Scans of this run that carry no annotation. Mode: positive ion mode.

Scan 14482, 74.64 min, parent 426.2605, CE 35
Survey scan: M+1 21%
408.194/1.00, 409.045/0.03

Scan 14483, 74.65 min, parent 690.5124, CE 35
549.506/1.00, 672.138/0.12, 644.252/0.06, 674.038/0.04, 591.560/0.04, 505.347/0.03, 645.568/0.03

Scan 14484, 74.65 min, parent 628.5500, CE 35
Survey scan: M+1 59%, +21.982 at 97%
523.554/1.00, 383.370/0.73, 355.255/0.72, 475.350/0.19, 368.764/0.10, 603.201/0.07, 412.272/0.07, 577.845/0.06, 327.321/0.06, 482.907/0.04

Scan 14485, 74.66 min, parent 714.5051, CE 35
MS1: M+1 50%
575.591/1.00, 574.484/0.21

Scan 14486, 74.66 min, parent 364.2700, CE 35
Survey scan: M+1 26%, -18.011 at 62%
346.154/1.00, 237.102/0.31, 329.187/0.26, 193.087/0.21, 305.373/0.16, 129.167/0.16, 347.191/0.15, 302.254/0.14, 272.153/0.13, 109.060/0.13

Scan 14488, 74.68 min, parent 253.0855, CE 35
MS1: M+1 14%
150.999/1.00, 238.295/0.35, 235.175/0.31, 152.118/0.17, 177.114/0.12, 217.178/0.12, 169.002/0.11, 225.013/0.11, 251.075/0.10, 129.074/0.10

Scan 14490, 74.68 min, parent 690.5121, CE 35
549.581/1.00

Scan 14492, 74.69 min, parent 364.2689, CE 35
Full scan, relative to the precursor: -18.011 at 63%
346.213/1.00, 193.147/0.72, 347.062/0.40, 329.052/0.36, 219.213/0.31, 237.018/0.25, 104.851/0.18, 141.057/0.17, 112.944/0.15, 136.925/0.13

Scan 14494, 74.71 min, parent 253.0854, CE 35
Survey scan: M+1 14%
150.974/1.00, 237.955/0.31, 235.165/0.25, 225.085/0.13, 211.179/0.09, 128.984/0.09, 171.195/0.06, 152.054/0.06, 168.995/0.05, 217.267/0.04

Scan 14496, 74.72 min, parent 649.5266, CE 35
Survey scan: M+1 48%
568.744/1.00, 184.084/0.73, 632.570/0.53, 509.497/0.34, 631.860/0.31, 247.099/0.29, 318.119/0.28, 592.305/0.15, 553.650/0.14, 545.191/0.14

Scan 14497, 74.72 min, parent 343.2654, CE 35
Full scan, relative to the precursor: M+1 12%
325.259/1.00, 307.342/0.05

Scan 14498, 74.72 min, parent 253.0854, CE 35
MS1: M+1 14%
236.138/1.00, 150.949/0.40, 235.263/0.34, 238.096/0.31, 152.058/0.28, 217.059/0.22, 211.223/0.20, 167.112/0.15, 153.096/0.12, 172.138/0.11

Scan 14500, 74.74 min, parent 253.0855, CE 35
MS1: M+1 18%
151.058/1.00, 235.002/0.33, 237.934/0.30, 225.198/0.17, 174.895/0.11, 197.051/0.11, 159.127/0.08, 155.005/0.06, 129.049/0.05, 182.164/0.05

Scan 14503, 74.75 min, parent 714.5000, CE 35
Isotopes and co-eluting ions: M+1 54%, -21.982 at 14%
573.578/1.00, 693.251/0.09, 376.436/0.04, 674.868/0.04, 624.700/0.04

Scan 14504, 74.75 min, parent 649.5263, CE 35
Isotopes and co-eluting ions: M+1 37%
500.489/1.00, 509.420/0.73, 620.208/0.60, 185.086/0.41, 413.112/0.41, 272.855/0.38, 283.171/0.36, 402.968/0.17, 247.006/0.17, 485.106/0.16

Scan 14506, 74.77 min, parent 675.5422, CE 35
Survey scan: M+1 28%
417.232/1.00, 309.361/0.61, 589.031/0.40, 337.083/0.37, 586.203/0.29, 657.649/0.12, 587.581/0.08, 375.298/0.07, 658.637/0.04

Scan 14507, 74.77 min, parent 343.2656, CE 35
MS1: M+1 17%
325.269/1.00, 307.311/0.03

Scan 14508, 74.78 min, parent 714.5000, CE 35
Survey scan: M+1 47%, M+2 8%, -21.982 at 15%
573.529/1.00, 311.333/0.06, 542.321/0.06, 697.427/0.05, 363.394/0.03

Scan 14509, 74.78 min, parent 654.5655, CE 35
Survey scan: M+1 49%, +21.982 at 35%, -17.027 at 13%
355.420/1.00, 549.546/0.93, 409.335/0.66, 636.765/0.21, 381.313/0.21, 637.708/0.19, 613.861/0.06, 521.669/0.06, 606.781/0.05, 541.951/0.05

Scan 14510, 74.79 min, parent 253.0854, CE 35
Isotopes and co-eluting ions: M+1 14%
151.086/1.00, 235.988/0.83, 248.288/0.42, 152.065/0.26, 236.915/0.25, 226.083/0.18, 152.975/0.17, 185.231/0.15, 199.073/0.13, 158.056/0.13

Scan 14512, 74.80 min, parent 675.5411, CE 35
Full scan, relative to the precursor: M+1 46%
208.992/1.00, 643.818/0.78, 419.688/0.27, 618.185/0.27

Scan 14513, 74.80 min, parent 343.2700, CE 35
325.358/1.00

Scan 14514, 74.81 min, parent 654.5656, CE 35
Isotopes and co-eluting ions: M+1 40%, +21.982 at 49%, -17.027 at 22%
549.639/1.00, 355.345/0.88, 619.022/0.40, 409.384/0.34, 383.351/0.26, 637.343/0.22, 541.470/0.10, 636.481/0.08, 521.321/0.07, 615.875/0.05

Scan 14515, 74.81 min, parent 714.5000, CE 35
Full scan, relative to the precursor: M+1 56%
573.580/1.00, 311.290/0.11, 696.906/0.09, 654.390/0.05

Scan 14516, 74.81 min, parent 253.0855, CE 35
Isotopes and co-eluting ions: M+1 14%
150.964/1.00, 235.229/0.47, 152.084/0.41, 236.013/0.38, 191.979/0.30, 209.158/0.25, 184.082/0.25, 155.094/0.22, 129.931/0.21, 94.911/0.20

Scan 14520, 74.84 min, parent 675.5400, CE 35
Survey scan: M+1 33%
391.718/1.00, 522.887/0.45

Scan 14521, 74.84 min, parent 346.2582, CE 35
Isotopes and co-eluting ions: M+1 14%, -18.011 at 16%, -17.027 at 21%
328.109/1.00, 315.132/0.98, 279.328/0.64, 311.279/0.64, 297.265/0.64, 310.187/0.61, 329.101/0.58, 235.094/0.58, 211.163/0.48, 221.193/0.40

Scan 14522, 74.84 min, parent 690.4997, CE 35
549.425/1.00, 672.320/0.08, 673.574/0.08, 647.508/0.07, 591.309/0.04, 577.412/0.04, 630.319/0.04

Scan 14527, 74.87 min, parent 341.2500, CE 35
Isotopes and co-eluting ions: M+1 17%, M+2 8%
323.235/1.00, 305.213/0.04, 120.997/0.03

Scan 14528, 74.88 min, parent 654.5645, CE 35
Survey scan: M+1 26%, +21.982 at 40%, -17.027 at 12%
549.529/1.00, 409.279/0.68, 355.155/0.46, 383.469/0.43, 636.212/0.13, 508.572/0.11, 395.467/0.06, 595.526/0.04

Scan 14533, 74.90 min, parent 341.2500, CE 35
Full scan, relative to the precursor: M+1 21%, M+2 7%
323.273/1.00, 149.091/0.03

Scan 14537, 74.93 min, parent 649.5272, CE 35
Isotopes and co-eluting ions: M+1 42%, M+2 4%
607.555/1.00, 184.047/0.57, 631.023/0.39, 545.208/0.18, 613.414/0.18, 548.611/0.15, 540.061/0.05, 631.686/0.03

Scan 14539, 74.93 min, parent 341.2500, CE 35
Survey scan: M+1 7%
323.267/1.00, 332.219/0.05, 97.090/0.04, 197.242/0.03, 299.131/0.03

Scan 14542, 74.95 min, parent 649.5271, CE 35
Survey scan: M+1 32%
184.051/1.00, 508.369/0.63, 631.289/0.51, 605.392/0.32, 558.020/0.29, 583.869/0.21, 502.015/0.14, 269.239/0.10, 614.360/0.08

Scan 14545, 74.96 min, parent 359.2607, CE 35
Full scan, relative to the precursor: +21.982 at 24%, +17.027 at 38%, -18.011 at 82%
341.311/1.00, 265.278/0.16, 323.290/0.08, 328.111/0.04, 313.309/0.04, 228.157/0.04, 310.121/0.03

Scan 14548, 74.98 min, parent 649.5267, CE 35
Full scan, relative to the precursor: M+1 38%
184.084/1.00, 631.541/0.41, 414.993/0.18, 449.157/0.15, 455.096/0.14, 507.718/0.10, 575.365/0.10, 269.260/0.09, 540.998/0.09, 643.037/0.09

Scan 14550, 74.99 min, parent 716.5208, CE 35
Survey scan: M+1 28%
575.455/1.00, 574.198/0.15, 313.389/0.04, 699.024/0.03

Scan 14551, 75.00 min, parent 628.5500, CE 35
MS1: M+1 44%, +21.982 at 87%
523.684/1.00, 355.372/0.72, 610.115/0.23, 479.267/0.16, 279.100/0.14, 578.797/0.12, 565.561/0.10, 325.795/0.09, 327.310/0.09, 494.595/0.08

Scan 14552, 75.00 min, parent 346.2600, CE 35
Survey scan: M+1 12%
328.328/1.00, 241.210/0.69, 296.969/0.50, 315.117/0.31, 207.155/0.24, 304.047/0.23, 311.145/0.22, 217.170/0.20, 275.234/0.19, 255.080/0.17

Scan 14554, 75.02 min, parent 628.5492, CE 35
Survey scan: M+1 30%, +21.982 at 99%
355.359/1.00, 523.595/0.67, 383.389/0.58, 557.072/0.20, 475.274/0.11, 603.211/0.08, 611.253/0.08, 590.102/0.08, 379.116/0.08, 568.527/0.07

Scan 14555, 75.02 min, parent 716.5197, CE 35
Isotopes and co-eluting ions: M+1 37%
575.543/1.00, 574.804/0.08, 707.708/0.08, 653.675/0.06, 699.506/0.04, 678.358/0.04, 613.894/0.04

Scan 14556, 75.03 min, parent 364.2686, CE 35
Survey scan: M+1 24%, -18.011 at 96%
346.207/1.00, 328.747/0.23, 318.933/0.15, 327.794/0.15, 347.289/0.15, 304.999/0.13, 279.310/0.13, 243.056/0.11, 223.006/0.11, 235.061/0.11

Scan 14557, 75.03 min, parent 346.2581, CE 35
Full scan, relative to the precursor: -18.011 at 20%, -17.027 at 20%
293.150/1.00, 275.139/0.67, 315.103/0.63, 205.147/0.57, 167.072/0.47, 199.186/0.28, 269.053/0.22, 165.128/0.22, 279.337/0.20, 221.177/0.19

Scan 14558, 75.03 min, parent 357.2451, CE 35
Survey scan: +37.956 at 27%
341.251/1.00, 251.241/0.20, 228.090/0.09, 323.342/0.06, 343.246/0.03

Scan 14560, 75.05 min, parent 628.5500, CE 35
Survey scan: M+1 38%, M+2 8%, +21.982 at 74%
523.473/1.00, 355.351/1.00, 383.367/0.53, 536.566/0.10, 541.805/0.09, 411.422/0.06, 205.140/0.05, 586.972/0.05, 603.080/0.05, 589.345/0.04

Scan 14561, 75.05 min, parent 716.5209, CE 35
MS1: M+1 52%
575.546/1.00, 574.659/0.11, 699.350/0.05, 608.146/0.04, 573.648/0.03, 688.536/0.03

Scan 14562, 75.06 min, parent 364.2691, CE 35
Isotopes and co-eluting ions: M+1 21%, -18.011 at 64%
346.096/1.00, 347.053/0.60, 315.149/0.38, 328.917/0.36, 238.229/0.30, 266.255/0.27, 275.253/0.27, 223.206/0.26, 279.289/0.18, 304.894/0.18

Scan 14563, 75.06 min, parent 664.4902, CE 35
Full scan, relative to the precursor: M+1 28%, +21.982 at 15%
523.414/1.00, 646.947/0.09, 654.537/0.05, 414.817/0.04, 580.305/0.03, 424.246/0.03

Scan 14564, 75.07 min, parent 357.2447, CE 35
341.241/1.00, 251.294/0.14, 323.189/0.13, 265.237/0.10, 228.202/0.07, 315.285/0.05, 121.054/0.03, 134.851/0.03

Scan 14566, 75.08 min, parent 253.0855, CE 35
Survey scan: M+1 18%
150.963/1.00, 235.095/0.82, 237.924/0.35, 225.093/0.32, 151.807/0.20, 197.216/0.14, 128.883/0.12, 239.077/0.10, 153.073/0.10, 191.064/0.09

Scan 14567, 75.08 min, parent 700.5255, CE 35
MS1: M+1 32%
364.298/1.00, 365.367/0.47, 338.304/0.15, 266.299/0.11, 683.366/0.09, 614.034/0.06, 682.619/0.04, 337.281/0.04

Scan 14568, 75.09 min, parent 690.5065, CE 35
549.477/1.00, 672.510/0.03

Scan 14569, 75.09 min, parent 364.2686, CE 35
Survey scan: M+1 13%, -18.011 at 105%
346.233/1.00, 170.812/0.21, 315.204/0.17, 333.201/0.17, 328.366/0.14, 177.193/0.12, 295.344/0.12, 237.212/0.11, 318.382/0.11, 225.192/0.10

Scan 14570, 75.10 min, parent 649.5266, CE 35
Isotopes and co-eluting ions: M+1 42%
509.592/1.00, 184.096/0.92, 627.978/0.81, 567.731/0.58, 545.428/0.36, 614.961/0.31, 434.874/0.27, 246.939/0.26, 631.687/0.24, 248.053/0.23

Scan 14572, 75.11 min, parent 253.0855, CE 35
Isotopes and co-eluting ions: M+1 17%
150.955/1.00, 235.176/0.48, 238.279/0.20, 152.989/0.15, 129.062/0.14, 147.136/0.11, 211.086/0.10, 176.964/0.09, 209.025/0.09, 152.010/0.08

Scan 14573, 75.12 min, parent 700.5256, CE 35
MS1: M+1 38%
364.309/1.00, 365.419/0.37, 683.676/0.11, 338.290/0.08, 266.228/0.05

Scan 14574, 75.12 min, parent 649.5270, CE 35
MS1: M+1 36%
339.055/1.00, 509.548/0.71, 185.006/0.49, 631.954/0.47, 603.941/0.47, 246.924/0.40, 305.126/0.24, 318.009/0.23, 518.220/0.16, 453.022/0.14

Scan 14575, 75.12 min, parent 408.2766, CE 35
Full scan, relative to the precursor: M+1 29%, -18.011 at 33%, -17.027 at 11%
390.386/1.00, 391.087/0.63, 337.765/0.60, 355.332/0.58, 372.458/0.35, 177.949/0.35, 341.345/0.29, 373.091/0.26, 183.088/0.25, 374.120/0.23

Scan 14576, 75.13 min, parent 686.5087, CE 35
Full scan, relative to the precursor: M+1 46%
350.252/1.00, 536.988/0.22, 337.376/0.17, 538.683/0.11, 668.114/0.10, 631.911/0.10, 579.350/0.06, 459.903/0.05, 551.106/0.04, 595.211/0.04

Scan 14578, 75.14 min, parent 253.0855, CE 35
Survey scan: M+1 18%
151.030/1.00, 235.077/0.53, 238.112/0.45, 197.114/0.32, 169.143/0.24, 128.956/0.18, 224.974/0.16, 195.024/0.13, 140.993/0.12, 167.136/0.09

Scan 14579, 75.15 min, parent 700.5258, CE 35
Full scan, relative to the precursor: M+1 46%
364.262/1.00, 365.258/0.47, 337.405/0.25, 683.748/0.15, 483.766/0.14, 338.345/0.11, 682.764/0.10, 665.054/0.05, 566.259/0.05, 267.336/0.04

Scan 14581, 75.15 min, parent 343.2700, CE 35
325.356/1.00

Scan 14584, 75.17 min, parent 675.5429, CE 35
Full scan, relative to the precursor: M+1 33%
658.028/1.00, 631.222/0.69, 651.237/0.49, 340.418/0.48, 567.030/0.48, 629.328/0.44, 560.478/0.38, 657.414/0.35, 401.455/0.34, 637.644/0.34

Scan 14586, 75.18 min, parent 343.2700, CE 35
325.302/1.00, 324.686/0.09, 307.197/0.04

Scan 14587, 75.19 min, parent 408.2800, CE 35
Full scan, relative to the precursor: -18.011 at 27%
390.429/1.00, 399.350/0.64, 391.223/0.48, 372.760/0.46, 337.314/0.30, 362.052/0.19, 355.241/0.15, 323.262/0.14, 225.047/0.13, 341.259/0.13

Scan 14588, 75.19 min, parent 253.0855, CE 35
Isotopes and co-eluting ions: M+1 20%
150.923/1.00, 152.028/0.34, 235.239/0.34, 236.272/0.22, 217.256/0.22, 128.949/0.20, 238.150/0.17, 226.170/0.16, 225.018/0.14, 239.159/0.13

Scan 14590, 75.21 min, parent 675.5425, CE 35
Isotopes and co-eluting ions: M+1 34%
629.914/1.00, 657.411/0.65, 589.976/0.55, 659.447/0.52, 467.454/0.37, 373.400/0.33, 544.290/0.28, 371.387/0.24, 572.191/0.19, 461.542/0.14

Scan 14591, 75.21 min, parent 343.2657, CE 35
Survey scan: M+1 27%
325.261/1.00, 307.366/0.06

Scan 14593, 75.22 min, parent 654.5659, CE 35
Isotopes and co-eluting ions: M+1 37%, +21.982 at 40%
355.233/1.00, 549.554/0.84, 409.423/0.31, 637.367/0.30, 383.438/0.20, 521.636/0.11, 602.877/0.07, 571.303/0.04, 353.402/0.04, 326.145/0.03

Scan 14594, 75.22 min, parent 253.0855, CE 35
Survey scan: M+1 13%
151.020/1.00, 226.187/0.54, 235.151/0.53, 238.097/0.44, 151.983/0.41, 236.117/0.33, 225.144/0.28, 218.136/0.18, 169.980/0.18, 121.879/0.15

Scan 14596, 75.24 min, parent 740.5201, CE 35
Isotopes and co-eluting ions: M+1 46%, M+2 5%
600.661/1.00, 599.887/0.34, 579.474/0.04

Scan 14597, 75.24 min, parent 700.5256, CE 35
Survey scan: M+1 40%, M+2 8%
364.384/1.00, 337.334/0.25, 682.666/0.09

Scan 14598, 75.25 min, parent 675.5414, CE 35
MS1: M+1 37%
657.345/1.00, 513.412/0.23, 353.152/0.20, 641.315/0.19, 601.530/0.19, 576.484/0.18, 595.898/0.13, 593.330/0.12, 524.074/0.12, 570.483/0.12

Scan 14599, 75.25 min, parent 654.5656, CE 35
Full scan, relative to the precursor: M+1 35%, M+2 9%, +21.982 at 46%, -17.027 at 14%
355.381/1.00, 549.578/0.71, 409.326/0.24, 636.403/0.14, 381.325/0.13, 383.206/0.12, 369.061/0.10, 529.047/0.07, 523.648/0.06, 518.443/0.06

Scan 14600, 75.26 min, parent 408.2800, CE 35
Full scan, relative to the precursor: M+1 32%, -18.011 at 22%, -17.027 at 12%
390.254/1.00, 354.782/0.37, 323.881/0.29, 359.107/0.22, 259.045/0.19, 235.200/0.17, 201.178/0.17, 344.265/0.15, 349.992/0.15, 315.304/0.14

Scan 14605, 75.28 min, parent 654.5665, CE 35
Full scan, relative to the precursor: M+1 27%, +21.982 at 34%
549.628/1.00, 355.317/0.76, 381.336/0.29, 409.457/0.21, 636.976/0.14, 592.955/0.12, 195.092/0.08, 411.448/0.07, 618.006/0.06, 453.549/0.05

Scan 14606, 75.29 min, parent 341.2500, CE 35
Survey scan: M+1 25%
323.280/1.00, 305.337/0.06, 281.111/0.05, 146.826/0.04, 247.145/0.04

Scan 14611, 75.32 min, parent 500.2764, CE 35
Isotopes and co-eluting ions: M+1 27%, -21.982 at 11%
482.344/1.00, 359.333/0.43, 464.248/0.08, 267.177/0.07, 201.198/0.05, 439.228/0.05, 185.880/0.04, 483.367/0.04, 184.826/0.03

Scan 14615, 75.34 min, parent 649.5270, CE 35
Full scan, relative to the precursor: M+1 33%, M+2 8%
183.939/1.00, 631.342/0.21, 508.487/0.12, 451.259/0.11, 489.118/0.10, 614.059/0.09, 287.167/0.08, 617.666/0.06, 561.034/0.04, 379.134/0.04

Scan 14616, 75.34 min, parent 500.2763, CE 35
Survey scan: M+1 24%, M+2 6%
482.273/1.00, 359.280/0.45, 285.161/0.06

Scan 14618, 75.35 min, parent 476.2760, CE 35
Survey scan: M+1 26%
458.282/1.00, 335.361/0.82, 415.195/0.09, 340.885/0.05, 431.192/0.05, 341.805/0.03

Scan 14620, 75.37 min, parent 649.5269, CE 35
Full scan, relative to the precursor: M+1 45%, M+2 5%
184.022/1.00, 631.445/0.82, 427.836/0.67, 359.291/0.48, 481.305/0.26, 608.638/0.24, 420.126/0.23, 471.191/0.18, 573.740/0.14, 575.589/0.12

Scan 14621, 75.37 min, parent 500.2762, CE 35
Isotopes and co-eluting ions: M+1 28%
482.257/1.00, 359.341/0.46, 285.313/0.06, 267.243/0.06, 439.020/0.04

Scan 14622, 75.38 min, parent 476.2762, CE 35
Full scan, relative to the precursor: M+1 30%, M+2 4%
458.280/1.00, 335.367/0.54, 415.273/0.09, 261.171/0.04

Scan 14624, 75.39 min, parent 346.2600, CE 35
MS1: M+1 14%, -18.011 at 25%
328.150/1.00, 293.349/0.60, 296.960/0.44, 328.978/0.31, 275.316/0.28, 311.122/0.27, 235.155/0.23, 315.166/0.20, 237.193/0.15, 223.039/0.14

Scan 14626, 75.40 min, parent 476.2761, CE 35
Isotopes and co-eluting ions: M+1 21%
458.207/1.00, 335.297/0.54, 415.264/0.11

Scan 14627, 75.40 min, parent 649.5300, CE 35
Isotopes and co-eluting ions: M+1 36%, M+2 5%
184.059/1.00, 631.451/0.22, 591.892/0.20, 578.348/0.16, 474.424/0.06, 385.327/0.05, 258.866/0.05, 551.772/0.05, 606.106/0.04, 572.370/0.04

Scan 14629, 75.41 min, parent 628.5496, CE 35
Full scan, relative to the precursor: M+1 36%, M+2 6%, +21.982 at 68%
523.543/1.00, 383.378/0.82, 355.441/0.76, 561.324/0.12, 495.438/0.11, 494.013/0.10, 352.316/0.10, 464.300/0.09, 611.365/0.08, 221.007/0.07

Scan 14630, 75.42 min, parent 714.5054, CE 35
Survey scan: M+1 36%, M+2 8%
575.422/1.00, 574.423/0.41, 689.602/0.12, 355.167/0.09, 573.301/0.09

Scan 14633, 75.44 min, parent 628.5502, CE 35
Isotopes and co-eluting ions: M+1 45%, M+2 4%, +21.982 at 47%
523.480/1.00, 355.370/0.62, 383.470/0.24, 611.154/0.09, 609.859/0.06, 579.740/0.04, 251.089/0.04, 479.780/0.03, 268.271/0.03, 442.333/0.03

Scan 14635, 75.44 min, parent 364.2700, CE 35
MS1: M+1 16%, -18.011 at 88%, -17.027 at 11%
266.506/1.00, 346.308/0.65, 290.245/0.47, 328.976/0.35, 124.647/0.23

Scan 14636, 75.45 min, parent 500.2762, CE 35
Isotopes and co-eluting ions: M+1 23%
483.268/1.00, 360.339/0.58, 482.452/0.51, 359.328/0.27, 440.384/0.08, 484.407/0.05, 267.245/0.05, 203.252/0.04, 285.295/0.04, 491.925/0.04

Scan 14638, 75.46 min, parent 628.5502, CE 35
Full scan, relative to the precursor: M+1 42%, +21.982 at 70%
523.673/1.00, 355.348/0.81, 383.436/0.61, 529.175/0.21, 588.503/0.20, 610.279/0.17, 523.072/0.13, 553.776/0.12, 560.820/0.10, 611.378/0.08

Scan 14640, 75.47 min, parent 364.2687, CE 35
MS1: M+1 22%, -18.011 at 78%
346.067/1.00, 347.131/0.60, 237.151/0.18, 328.744/0.15, 120.955/0.13, 187.211/0.13, 197.062/0.13, 194.988/0.12, 277.064/0.12, 224.869/0.11

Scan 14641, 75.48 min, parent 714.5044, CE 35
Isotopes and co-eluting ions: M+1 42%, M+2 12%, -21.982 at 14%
575.618/1.00, 574.576/0.31, 699.236/0.08, 656.728/0.05, 651.614/0.05, 686.215/0.04, 426.525/0.03

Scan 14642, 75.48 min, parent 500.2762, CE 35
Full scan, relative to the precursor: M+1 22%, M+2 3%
483.346/1.00, 360.283/0.38, 482.260/0.32, 359.219/0.19, 286.277/0.11, 443.032/0.05, 471.402/0.05, 450.834/0.04, 466.376/0.03

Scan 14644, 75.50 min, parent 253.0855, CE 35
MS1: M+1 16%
235.142/1.00, 151.027/0.93, 225.047/0.29, 217.132/0.24, 210.983/0.19, 230.187/0.18, 238.167/0.18, 177.108/0.15, 209.228/0.09, 169.093/0.09

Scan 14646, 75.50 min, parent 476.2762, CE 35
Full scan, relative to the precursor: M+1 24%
459.307/1.00, 336.393/0.38, 458.487/0.13, 416.169/0.12

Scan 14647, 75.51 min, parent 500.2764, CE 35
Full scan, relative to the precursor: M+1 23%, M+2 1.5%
483.255/1.00, 360.369/0.49, 482.415/0.17, 359.309/0.14, 286.120/0.04, 439.338/0.04, 440.208/0.03

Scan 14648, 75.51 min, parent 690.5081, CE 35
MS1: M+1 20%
549.516/1.00, 625.993/0.03

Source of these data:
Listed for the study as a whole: food metagenome, blank sample
Mass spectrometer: LTQ-FT (Thermo Fisher Scientific)
This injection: food: Cheeses (processed); organism: food metagenome
Study: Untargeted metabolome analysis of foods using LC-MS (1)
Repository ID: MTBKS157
